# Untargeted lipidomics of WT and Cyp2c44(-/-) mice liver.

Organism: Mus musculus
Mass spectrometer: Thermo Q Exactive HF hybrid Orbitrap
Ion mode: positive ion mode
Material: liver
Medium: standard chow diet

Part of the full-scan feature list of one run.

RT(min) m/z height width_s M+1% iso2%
9.49 668.6552 7.8e6 6 46 -
9.49 914.7248 5.8e6 4 65 -
9.49 748.7924 5.7e6 3 62 -
9.49 447.3463 5.6e6 37 - -
9.49 828.6520 5.3e6 3 57 -
9.49 938.7809 5.2e6 6 61 54
9.49 202.2162 4.2e6 8 15 -
9.49 1016.7703 3.7e6 7 76 -
9.49 888.7105 3.5e6 4 72 -
9.49 760.6458 3.4e6 4 51 -
9.49 748.6467 3.2e6 4 54 -
9.49 786.6629 2.6e6 5 - -
9.49 964.7942 2.3e6 6 78 -
9.49 855.7451 2.2e6 4 - -
9.49 838.7488 2.2e6 6 57 -
9.49 798.6632 2.1e6 3 62 -
9.49 626.6370 1.9e6 3 - -
9.49 539.4450 1.8e6 7 - -
9.49 702.6405 1.7e6 4 - -
9.49 557.4566 1.6e6 21 - -
9.49 826.7173 1.5e6 3 - -
9.49 958.8055 1.4e6 8 50 -
9.49 283.2055 1.3e6 7 - -
9.49 898.7221 1.3e6 4 56 -
9.49 644.6358 1.3e6 4 - -
9.49 902.7264 1.1e6 3 - -
9.49 1452.9860 1.1e6 3 88 -
9.50 1272.2488 9.9e6 3 94 45
9.50 670.5983 6.2e6 3 45 -
9.50 838.6936 3.5e6 11 - -
9.50 369.3511 3.3e6 10 32 -
9.50 1414.9715 3.2e6 3 79 -
9.50 659.5960 2.1e6 4 41 -
9.50 573.4515 1.9e6 8 38 -
9.50 727.6251 1.7e6 3 - -
9.50 1260.2457 1.7e6 3 - -
9.50 701.6079 1.3e6 3 - -
9.52 1449.9759 4.7e6 5 82 -
9.52 497.4708 3.7e6 3 38 -
9.52 678.6401 3.3e6 3 - -
9.52 633.5817 2.9e6 4 54 -
9.52 607.5654 1.9e6 3 - -
9.52 573.4874 1.8e6 3 - -
9.53 843.7331 6.5e6 5 50 19
9.53 626.6091 2.1e6 4 - -
9.53 369.3367 1.9e6 3 - -
9.53 367.3359 1.1e6 7 - -
9.54 201.1634 9.9e6 5 16 61
9.54 227.1792 4.9e6 5 21 -
9.54 268.1338 4.1e6 6 - -
9.54 214.1716 2.4e6 5 - -
9.54 652.6243 1.6e6 4 - -
9.54 241.1944 1.2e6 5 - -
9.56 793.6883 2.4e6 4 68 25
9.56 200.1510 1.1e6 5 - -
9.58 736.6464 1.1e7 4 45 12
9.58 842.6678 4.2e6 4 65 38
9.58 203.1662 4.1e6 4 - -
9.58 203.4109 3.6e6 4 - -
9.58 855.6876 3.0e6 4 50 -
9.58 1518.0222 2.6e6 5 85 74
9.58 300.9938 2.5e6 5 - -
9.58 203.4170 2.5e6 4 - -
9.58 467.3151 2.5e6 4 - -
9.58 399.2526 2.1e6 4 - -
9.58 535.3774 1.9e6 4 - -
9.58 603.4404 1.8e6 4 - -
9.58 713.5508 1.8e6 4 - -
9.58 455.3151 1.5e6 4 - -
9.58 441.2996 1.5e6 4 - -
9.58 645.4881 1.5e6 4 - -
9.58 860.8811 1.4e6 6 - -
9.58 577.4258 1.2e6 4 - -
9.58 509.3625 1.1e6 4 - -
9.59 1493.0194 1.0e7 5 91 -
9.59 684.6145 9.5e6 4 41 -
9.59 914.7823 7.7e6 6 58 -
9.59 864.7094 7.0e6 6 64 -
9.59 788.6775 5.8e6 8 45 -
9.59 862.7518 5.5e6 5 59 -
9.59 980.7704 5.2e6 5 75 -
9.59 918.8108 5.2e6 5 49 -
9.59 866.7799 5.1e6 16 58 23
9.59 762.6619 4.6e6 6 57 -
9.59 1445.2639 4.4e6 4 113 -
9.59 663.5725 3.5e6 4 - -
9.59 840.7637 3.2e6 4 44 -
9.59 1455.0036 2.1e6 5 78 -
9.59 295.2269 1.4e6 6 - -
9.59 832.7069 1.2e6 6 79 -
9.59 918.9241 1.1e6 5 71 -
9.61 890.7252 1.0e7 5 63 -
9.61 1018.7863 6.5e6 4 70 -
9.61 682.6363 3.4e6 5 41 -
9.61 1203.3346 2.8e6 3 98 -
9.61 939.7851 2.7e6 9 - -
9.61 839.6971 2.2e6 11 - -
9.61 539.4455 2.1e6 11 48 -
9.61 964.7966 2.0e6 7 - -
9.61 910.7512 1.7e6 13 - -
9.61 820.8499 1.1e6 4 55 -
9.63 750.6616 3.1e6 5 54 18
9.63 1044.8008 2.4e6 5 63 -
9.63 776.6788 1.9e6 7 - -
9.63 708.6513 1.7e6 7 49 -
9.63 900.7419 1.2e6 4 - -
9.64 1443.0032 9.7e6 5 91 -
9.64 874.7267 2.8e6 5 - -
9.64 790.8394 2.3e6 7 63 19
9.64 1416.9869 1.8e6 5 83 -
9.64 802.6926 1.8e6 10 - -
9.64 886.7286 1.6e6 4 - -
9.65 722.6667 1.1e7 4 47 9
9.65 601.5191 7.6e6 5 49 8
9.65 1451.9914 4.5e6 5 88 43
9.65 878.7256 3.1e6 6 54 -
9.65 646.6502 2.8e6 5 46 -
9.65 724.6454 2.7e6 5 46 18
9.65 851.6936 2.2e6 5 76 -
9.65 730.6140 1.4e6 4 46 -
9.65 834.6014 1.4e6 7 54 -
9.65 654.6677 1.2e6 3 - -
9.67 930.7558 5.3e6 5 66 -
9.67 814.6947 5.1e6 5 - -
9.67 203.1792 4.8e6 4 - -
9.67 904.7413 4.2e6 6 59 -
9.67 954.7550 3.9e6 4 61 -
9.67 680.6559 1.8e6 4 - -
9.67 1521.0473 1.4e6 5 71 -
9.68 610.6142 5.0e6 4 40 -
9.68 940.7956 2.6e6 12 64 89
9.68 828.7102 2.5e6 9 - -
9.68 670.6363 2.0e6 4 49 -
9.68 1457.0197 1.4e6 5 - -
9.68 911.7545 1.1e6 6 - -
9.70 864.7676 8.6e6 6 65 -
9.70 711.6297 4.2e6 5 - -
9.70 429.3722 4.0e6 22 38 -
9.70 834.7196 3.7e6 4 50 -
9.70 229.6846 2.6e6 7 - -
9.70 902.9317 2.6e6 3 61 -
9.70 654.6395 2.1e6 5 52 -
9.70 229.6920 1.9e6 7 - -
9.70 920.8181 1.9e6 5 65 23
9.70 229.9354 1.6e6 7 - -
9.70 888.9136 1.5e6 7 83 -
9.70 229.9427 1.2e6 6 - -
9.70 904.7988 1.2e6 10 - -
9.70 878.7826 1.1e6 7 62 -
9.71 236.1882 4.6e6 5 - -
9.71 854.7261 3.2e6 12 70 -
9.71 236.4390 3.2e6 5 - -
9.71 236.1959 3.1e6 5 - -
9.71 860.7386 2.5e6 6 83 -
9.71 236.4467 2.1e6 5 - -
9.71 636.6655 1.9e6 5 32 -
9.73 956.7700 5.1e6 8 75 -
9.73 982.7844 4.7e6 6 73 -
9.73 912.7674 3.9e6 7 61 -
9.73 685.6145 3.0e6 5 54 -
9.73 213.1635 2.9e6 5 - -
9.73 553.4962 2.8e6 5 35 -
9.73 201.1634 2.2e6 5 - -
9.73 713.6505 1.4e6 5 - -
9.73 242.1881 1.2e6 7 - -
9.73 227.1792 1.1e6 6 - -
9.74 1445.0186 7.3e6 5 80 35
9.74 1497.0487 7.3e6 6 89 44
9.74 886.7527 4.3e6 6 68 -
9.74 1351.3697 3.0e6 3 109 80
9.74 1350.3676 2.2e6 4 - -
9.74 678.6770 1.9e6 5 - -
9.74 960.9720 1.2e6 6 92 -
9.74 906.8091 1.1e6 6 44 -
9.76 778.6933 4.9e6 5 - -
9.76 752.6761 2.6e6 5 56 -
9.76 349.2736 1.6e6 6 - -
9.76 1418.9999 1.5e6 5 84 -
9.78 883.7629 8.9e6 5 - -
9.78 267.2106 8.1e6 6 19 33
9.78 804.7060 7.4e6 5 - -
9.78 958.7849 7.2e6 5 64 -
9.78 803.6925 6.4e6 7 - -
9.78 832.8869 5.3e6 4 55 20
9.78 863.6913 2.7e6 4 - -
9.78 936.7615 2.4e6 4 - -
9.78 838.7280 2.1e6 6 46 -
9.78 777.6793 1.6e6 14 - -
9.78 242.6919 1.6e6 4 36 -
9.78 569.4932 1.3e6 6 - -
9.79 203.1792 7.8e6 4 - -
9.79 919.8150 5.4e6 4 - -
9.79 369.3511 2.8e6 4 - -
9.79 223.6846 2.3e6 8 - -
9.79 223.9355 1.6e6 10 - -
9.79 378.2117 1.3e6 18 - -
9.81 862.7549 2.6e6 7 50 -
9.81 300.9899 2.2e6 12 - -
9.81 944.9731 2.2e6 7 73 46
9.81 930.9624 1.9e6 6 58 -
